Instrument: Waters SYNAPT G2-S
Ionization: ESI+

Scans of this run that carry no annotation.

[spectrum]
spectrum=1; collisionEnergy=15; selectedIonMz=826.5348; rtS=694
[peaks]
[86.097,0.15]  [91.056,0.04]  [125.001,0.05]  [134.067,0.05]  [146.982,0.27]
[162.956,0.07]  [184.075,0.27]  [333.686,0.06]  [337.267,0.06]  [341.424,0.05]
[415.161,0.06]  [418.882,0.04]  [470.510,0.04]  [489.228,0.04]  [494.952,0.06]
[518.328,0.04]  [541.388,0.05]  [593.474,0.04]  [598.023,0.05]  [621.499,0.06]
[638.095,0.07]  [643.470,1.00]  [643.752,0.05]  [644.468,0.38]  [644.482,0.11]
[645.477,0.05]  [645.490,0.04]  [693.374,0.06]  [698.707,0.08]  [738.476,0.05]
[767.459,0.60]  [768.470,0.13]  [769.483,0.11]  [770.471,0.05]  [793.557,0.06]
[826.531,0.66]

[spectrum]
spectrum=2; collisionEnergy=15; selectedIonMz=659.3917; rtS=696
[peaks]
[60.080,0.04]  [86.099,0.07]  [167.974,0.11]  [180.092,0.09]  [184.069,0.11]
[184.076,0.27]  [291.095,0.07]  [373.181,0.05]  [384.937,0.10]  [394.445,0.06]
[407.283,0.11]  [421.060,0.05]  [423.272,0.08]  [436.446,0.04]  [445.301,0.04]
[447.304,0.05]  [477.342,0.06]  [480.058,0.12]  [481.323,0.17]  [487.297,0.05]
[491.266,0.11]  [495.258,0.13]  [511.930,0.05]  [511.955,0.06]  [529.065,0.05]
[534.409,0.09]  [541.362,0.05]  [549.321,0.06]  [557.479,0.05]  [558.326,0.06]
[562.952,0.06]  [589.420,0.19]  [601.381,0.06]  [627.522,0.19]  [644.665,0.13]
[659.391,1.00]

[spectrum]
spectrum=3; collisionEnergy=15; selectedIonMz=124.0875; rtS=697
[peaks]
[52.043,0.25]  [64.923,0.31]  [84.064,0.49]  [94.995,1.00]  [95.058,0.76]
[96.115,0.40]  [104.125,0.62]  [105.925,0.29]  [111.915,0.62]

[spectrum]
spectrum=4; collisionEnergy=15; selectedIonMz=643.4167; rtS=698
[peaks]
[164.052,0.05]  [173.060,0.02]  [179.147,0.02]  [184.075,0.02]  [189.051,0.02]
[205.081,0.03]  [235.129,0.02]  [298.750,0.03]  [301.889,0.02]  [345.157,0.03]
[351.339,0.04]  [351.778,0.02]  [369.351,0.02]  [373.117,0.03]  [417.302,0.04]
[445.288,0.10]  [446.297,0.03]  [459.295,0.03]  [459.318,0.02]  [462.330,0.05]
[503.308,0.03]  [513.463,0.03]  [531.582,0.03]  [541.831,0.03]  [567.513,0.05]
[569.416,0.07]  [570.408,0.03]  [570.427,0.02]  [584.307,0.04]  [585.377,0.02]
[586.380,0.02]  [597.413,0.06]  [627.399,0.05]  [627.411,0.05]  [629.418,0.02]
[643.414,1.00]

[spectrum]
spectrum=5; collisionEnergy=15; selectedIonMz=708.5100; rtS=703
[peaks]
[327.079,0.13]  [383.140,0.23]  [384.147,0.06]  [439.203,0.39]  [440.206,0.13]
[441.210,0.03]  [495.265,1.00]  [496.267,0.29]  [497.271,0.07]  [551.327,0.51]
[552.329,0.19]  [553.333,0.03]  [607.390,0.50]  [608.393,0.30]  [609.385,0.04]
[609.400,0.06]  [663.452,0.64]  [664.453,0.28]  [665.459,0.08]  [708.510,0.08]

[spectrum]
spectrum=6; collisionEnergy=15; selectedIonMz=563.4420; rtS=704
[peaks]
[173.130,0.24]  [295.231,0.10]  [310.303,0.14]  [326.178,0.06]  [455.198,0.15]
[496.348,0.13]  [527.283,0.09]  [563.445,1.00]

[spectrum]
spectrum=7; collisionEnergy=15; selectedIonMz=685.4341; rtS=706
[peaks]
[133.115,0.01]  [394.816,0.01]  [437.722,0.01]  [559.287,0.01]  [568.941,0.01]
[571.844,0.01]  [579.479,0.01]  [632.970,0.01]  [654.452,0.01]  [671.691,0.01]
[685.433,1.00]

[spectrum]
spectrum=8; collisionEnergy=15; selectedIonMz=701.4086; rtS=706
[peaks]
[125.002,0.02]  [184.072,0.01]  [184.080,0.01]  [274.875,0.01]  [307.312,0.01]
[360.418,0.01]  [363.846,0.02]  [383.144,0.01]  [408.265,0.03]  [424.477,0.02]
[429.230,0.02]  [439.204,0.03]  [495.254,0.01]  [495.266,0.02]  [495.277,0.01]
[507.364,0.01]  [551.320,0.02]  [551.332,0.02]  [557.219,0.01]  [589.866,0.01]
[608.383,0.03]  [609.072,0.01]  [630.700,0.02]  [637.187,0.01]  [638.775,0.01]
[651.614,0.01]  [663.433,0.01]  [663.450,0.01]  [663.459,0.03]  [664.477,0.01]
[671.397,0.01]  [671.659,0.01]  [672.128,0.01]  [687.378,0.01]  [699.509,0.01]
[701.408,1.00]

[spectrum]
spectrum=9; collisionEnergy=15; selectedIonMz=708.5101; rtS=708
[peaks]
[327.078,0.10]  [383.140,0.17]  [384.141,0.05]  [439.202,0.40]  [440.198,0.03]
[440.207,0.09]  [441.206,0.02]  [495.264,1.00]  [496.268,0.33]  [497.269,0.06]
[551.327,0.50]  [552.330,0.24]  [553.339,0.02]  [607.389,0.54]  [608.394,0.20]
[609.405,0.03]  [663.451,0.61]  [664.455,0.32]  [665.455,0.08]  [708.509,0.10]

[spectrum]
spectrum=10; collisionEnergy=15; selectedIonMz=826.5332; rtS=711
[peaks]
[86.097,0.04]  [94.073,0.02]  [117.069,0.03]  [125.000,0.03]  [129.070,0.03]
[131.088,0.03]  [146.982,0.04]  [184.074,0.38]  [185.075,0.03]  [449.082,0.02]
[476.316,0.05]  [499.346,0.02]  [513.231,0.02]  [565.152,0.03]  [620.463,0.02]
[621.492,0.09]  [622.504,0.03]  [630.599,0.03]  [643.466,0.83]  [644.416,0.02]
[644.471,0.38]  [644.538,0.02]  [645.469,0.05]  [669.470,0.02]  [669.488,0.03]
[685.943,0.02]  [767.457,0.34]  [767.471,0.14]  [768.463,0.21]  [769.461,0.05]
[769.479,0.03]  [802.536,0.02]  [803.539,0.04]  [807.568,0.02]  [824.595,0.02]
[826.531,1.00]

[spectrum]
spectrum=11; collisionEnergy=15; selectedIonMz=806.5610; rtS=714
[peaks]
[86.097,0.10]  [92.010,0.03]  [125.000,0.07]  [184.074,1.00]  [185.070,0.03]
[185.075,0.10]  [185.080,0.07]  [297.081,0.02]  [511.434,0.03]  [529.377,0.03]
[601.510,0.02]  [624.501,0.02]  [626.583,0.03]  [747.500,0.03]  [806.558,0.20]

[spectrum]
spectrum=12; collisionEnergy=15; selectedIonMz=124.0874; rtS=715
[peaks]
[101.477,0.39]  [124.089,1.00]

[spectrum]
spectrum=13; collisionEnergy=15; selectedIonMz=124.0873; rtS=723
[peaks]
[52.996,0.77]  [83.062,0.39]  [93.056,0.80]  [124.086,1.00]  [124.090,0.44]

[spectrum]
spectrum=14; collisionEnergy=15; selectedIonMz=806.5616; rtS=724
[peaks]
[86.097,0.16]  [87.100,0.05]  [104.109,0.03]  [125.002,0.13]  [135.117,0.02]
[167.065,0.03]  [184.074,1.00]  [185.075,0.03]  [185.081,0.04]  [186.078,0.02]
[293.813,0.04]  [462.905,0.02]  [530.036,0.04]  [601.510,0.04]  [623.493,0.07]
[624.502,0.02]  [625.404,0.02]  [721.726,0.03]  [746.966,0.03]  [750.582,0.03]
[760.476,0.03]  [765.427,0.03]  [806.560,0.20]

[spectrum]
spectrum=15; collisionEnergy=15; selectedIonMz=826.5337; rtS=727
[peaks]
[52.926,0.05]  [86.098,0.08]  [125.000,0.10]  [143.117,0.06]  [149.132,0.05]
[166.100,0.08]  [184.072,0.42]  [305.243,0.05]  [465.234,0.05]  [501.671,0.05]
[513.236,0.09]  [514.310,0.10]  [515.233,0.05]  [557.378,0.05]  [595.357,0.06]
[618.488,0.06]  [620.473,0.06]  [621.481,0.05]  [621.491,0.05]  [643.467,1.00]
[644.472,0.57]  [645.483,0.26]  [646.475,0.10]  [746.517,0.06]  [767.443,0.23]
[767.457,0.51]  [768.450,0.08]  [768.467,0.22]  [769.460,0.05]  [769.478,0.05]
[770.454,0.05]  [770.484,0.04]  [771.486,0.05]  [801.523,0.08]  [802.533,0.05]
[826.529,0.83]

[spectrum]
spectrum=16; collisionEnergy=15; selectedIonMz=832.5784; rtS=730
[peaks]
[71.075,0.04]  [86.096,0.08]  [87.969,0.03]  [112.976,0.02]  [124.997,0.03]
[184.074,0.66]  [185.073,0.07]  [185.081,0.03]  [186.079,0.03]  [187.085,0.02]
[339.134,0.02]  [341.300,0.02]  [487.456,0.03]  [525.353,0.03]  [558.919,0.02]
[620.924,0.02]  [627.528,0.02]  [627.536,0.05]  [649.498,0.09]  [649.516,0.47]
[650.510,0.07]  [650.524,0.14]  [651.522,0.02]  [651.548,0.02]  [652.597,0.03]
[734.510,0.02]  [773.491,0.05]  [773.510,0.23]  [774.511,0.18]  [775.512,0.02]
[775.535,0.03]  [776.597,0.04]  [794.376,0.04]  [810.040,0.03]  [826.537,0.02]
[832.580,1.00]

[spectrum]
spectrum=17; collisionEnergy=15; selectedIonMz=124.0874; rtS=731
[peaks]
[83.059,0.92]  [107.059,0.64]  [124.088,1.00]

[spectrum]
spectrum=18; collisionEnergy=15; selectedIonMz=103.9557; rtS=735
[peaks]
[57.417,1.00]  [100.309,0.83]

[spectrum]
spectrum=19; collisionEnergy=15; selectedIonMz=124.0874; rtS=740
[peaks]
[82.856,0.56]  [97.070,0.90]  [109.076,1.00]

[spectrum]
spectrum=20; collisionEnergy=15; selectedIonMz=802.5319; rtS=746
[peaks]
[86.097,0.16]  [91.053,0.02]  [131.082,0.02]  [146.981,0.04]  [146.985,0.03]
[184.073,1.00]  [184.158,0.03]  [185.073,0.04]  [311.254,0.05]  [439.227,0.03]
[448.430,0.05]  [597.489,0.08]  [618.447,0.03]  [619.469,0.33]  [619.533,0.03]
[620.464,0.10]  [620.477,0.15]  [621.470,0.04]  [621.496,0.03]  [627.730,0.03]
[657.574,0.02]  [661.474,0.02]  [687.726,0.03]  [701.279,0.03]  [735.363,0.02]
[740.713,0.02]  [743.451,0.13]  [743.469,0.10]  [744.447,0.07]  [744.476,0.12]
[745.467,0.03]  [786.495,0.03]  [802.533,0.67]

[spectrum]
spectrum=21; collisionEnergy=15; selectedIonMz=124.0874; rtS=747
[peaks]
[76.894,0.41]  [83.059,0.57]  [85.053,0.46]  [110.912,0.72]  [124.087,1.00]

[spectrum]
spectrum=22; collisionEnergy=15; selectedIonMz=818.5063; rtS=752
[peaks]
[86.098,0.08]  [125.001,0.04]  [184.074,0.78]  [185.067,0.04]  [185.073,0.06]
[185.078,0.04]  [222.099,0.04]  [261.313,0.08]  [389.189,0.03]  [499.256,0.03]
[533.661,0.04]  [570.415,0.04]  [635.443,0.06]  [637.480,0.09]  [642.408,0.04]
[646.491,0.04]  [650.524,0.04]  [661.377,0.06]  [675.548,0.04]  [676.524,0.06]
[679.494,0.03]  [687.780,0.04]  [727.431,0.05]  [752.462,0.04]  [759.424,0.25]
[759.442,0.63]  [760.418,0.07]  [760.436,0.35]  [761.431,0.15]  [762.451,0.04]
[776.587,0.04]  [782.568,0.04]  [785.573,0.04]  [786.162,0.03]  [818.502,1.00]
[818.518,0.59]

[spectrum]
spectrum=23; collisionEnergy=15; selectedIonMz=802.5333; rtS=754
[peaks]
[86.096,0.06]  [97.104,0.01]  [107.088,0.02]  [125.000,0.02]  [146.981,0.04]
[146.985,0.03]  [166.064,0.03]  [184.073,0.39]  [185.072,0.02]  [313.273,0.04]
[313.279,0.04]  [441.234,0.03]  [597.481,0.06]  [598.482,0.03]  [599.494,0.02]
[619.467,0.73]  [620.472,0.37]  [621.462,0.03]  [621.476,0.06]  [682.774,0.02]
[710.320,0.02]  [742.468,0.02]  [743.461,0.41]  [744.462,0.23]  [745.470,0.06]
[802.533,1.00]

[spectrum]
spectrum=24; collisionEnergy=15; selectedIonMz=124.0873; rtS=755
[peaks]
[55.057,0.64]  [77.694,0.28]  [83.062,0.52]  [97.805,0.48]  [104.486,0.24]
[107.062,1.00]

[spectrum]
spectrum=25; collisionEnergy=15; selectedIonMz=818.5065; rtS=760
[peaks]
[86.096,0.09]  [125.001,0.11]  [162.957,0.04]  [184.073,1.00]  [185.073,0.05]
[185.079,0.06]  [313.277,0.07]  [478.336,0.06]  [480.856,0.04]  [520.054,0.08]
[617.250,0.05]  [620.468,0.04]  [635.432,0.06]  [636.446,0.09]  [637.467,0.09]
[645.488,0.04]  [661.425,0.05]  [670.005,0.04]  [673.510,0.07]  [678.215,0.04]
[679.497,0.06]  [716.444,0.05]  [759.418,0.19]  [759.435,0.76]  [760.427,0.11]
[760.447,0.19]  [760.459,0.06]  [761.430,0.15]  [761.452,0.46]  [761.475,0.16]
[762.437,0.05]  [762.452,0.14]  [782.556,0.04]  [804.548,0.04]  [814.522,0.08]
[818.506,0.98]

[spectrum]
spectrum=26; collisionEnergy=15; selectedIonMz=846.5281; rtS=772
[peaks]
[124.999,0.04]  [206.166,0.04]  [263.237,0.06]  [287.168,0.04]  [402.130,0.04]
[421.267,0.04]  [520.145,0.04]  [531.060,0.03]  [533.137,0.05]  [602.411,0.03]
[623.488,0.03]  [624.504,0.12]  [632.299,0.04]  [646.358,0.03]  [661.452,0.05]
[662.458,0.03]  [662.473,0.09]  [663.427,0.04]  [663.460,0.04]  [705.593,0.04]
[708.514,0.04]  [722.486,0.04]  [727.412,0.04]  [745.242,0.04]  [785.446,0.10]
[786.442,0.44]  [786.460,1.00]  [787.455,0.67]  [788.446,0.18]  [789.223,0.03]
[789.445,0.04]  [789.465,0.04]  [789.482,0.07]  [844.526,0.14]  [846.516,0.47]
[846.533,0.82]

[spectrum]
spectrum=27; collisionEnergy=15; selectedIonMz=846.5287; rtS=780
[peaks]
[86.099,0.04]  [127.054,0.06]  [143.117,0.05]  [162.956,0.06]  [163.021,0.04]
[184.074,0.09]  [549.494,0.03]  [573.490,0.04]  [611.033,0.04]  [624.332,0.05]
[649.521,0.05]  [661.464,0.04]  [662.454,0.07]  [662.472,0.04]  [663.463,0.11]
[663.501,0.06]  [663.926,0.05]  [664.467,0.05]  [664.504,0.04]  [665.518,0.04]
[691.609,0.08]  [776.223,0.09]  [778.526,0.12]  [779.529,0.04]  [779.543,0.12]
[785.447,0.11]  [786.457,1.00]  [787.444,0.46]  [787.464,0.35]  [788.452,0.16]
[788.468,0.06]  [788.497,0.04]  [789.474,0.07]  [819.345,0.06]  [844.514,0.11]
[846.529,0.98]

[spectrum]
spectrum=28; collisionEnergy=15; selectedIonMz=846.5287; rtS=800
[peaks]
[86.096,0.03]  [184.073,0.03]  [445.350,0.02]  [573.482,0.04]  [595.468,0.08]
[596.467,0.02]  [623.502,0.02]  [625.504,0.02]  [625.516,0.04]  [662.460,0.05]
[662.477,0.02]  [663.471,0.09]  [663.492,0.02]  [664.467,0.02]  [664.482,0.02]
[719.458,0.05]  [720.455,0.02]  [720.471,0.02]  [778.517,0.03]  [778.537,0.08]
[778.550,0.04]  [779.540,0.10]  [780.541,0.03]  [785.439,0.03]  [785.459,0.02]
[786.443,0.21]  [786.464,0.21]  [787.461,0.54]  [787.506,0.02]  [788.467,0.23]
[789.472,0.10]  [789.503,0.02]  [790.471,0.02]  [830.242,0.02]  [844.521,0.08]
[846.534,1.00]

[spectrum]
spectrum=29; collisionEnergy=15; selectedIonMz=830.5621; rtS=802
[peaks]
[86.097,0.05]  [124.999,0.01]  [146.982,0.09]  [184.074,0.25]  [185.077,0.01]
[339.290,0.03]  [489.239,0.03]  [624.503,0.04]  [625.513,0.07]  [626.515,0.03]
[645.483,0.10]  [646.486,0.35]  [647.497,0.71]  [648.503,0.33]  [649.493,0.02]
[649.509,0.07]  [650.515,0.02]  [769.467,0.03]  [769.479,0.02]  [770.477,0.22]
[771.490,0.39]  [772.493,0.18]  [773.496,0.05]  [773.515,0.02]  [828.549,0.07]
[830.563,1.00]

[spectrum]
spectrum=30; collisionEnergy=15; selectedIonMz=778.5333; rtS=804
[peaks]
[86.097,0.12]  [124.999,0.06]  [146.982,0.12]  [184.073,1.00]  [465.236,0.02]
[573.487,0.11]  [574.488,0.04]  [577.516,0.03]  [595.467,0.73]  [596.471,0.26]
[597.475,0.07]  [599.499,0.05]  [719.460,0.37]  [720.463,0.20]  [721.464,0.07]
[723.479,0.02]  [723.503,0.02]  [778.533,0.95]
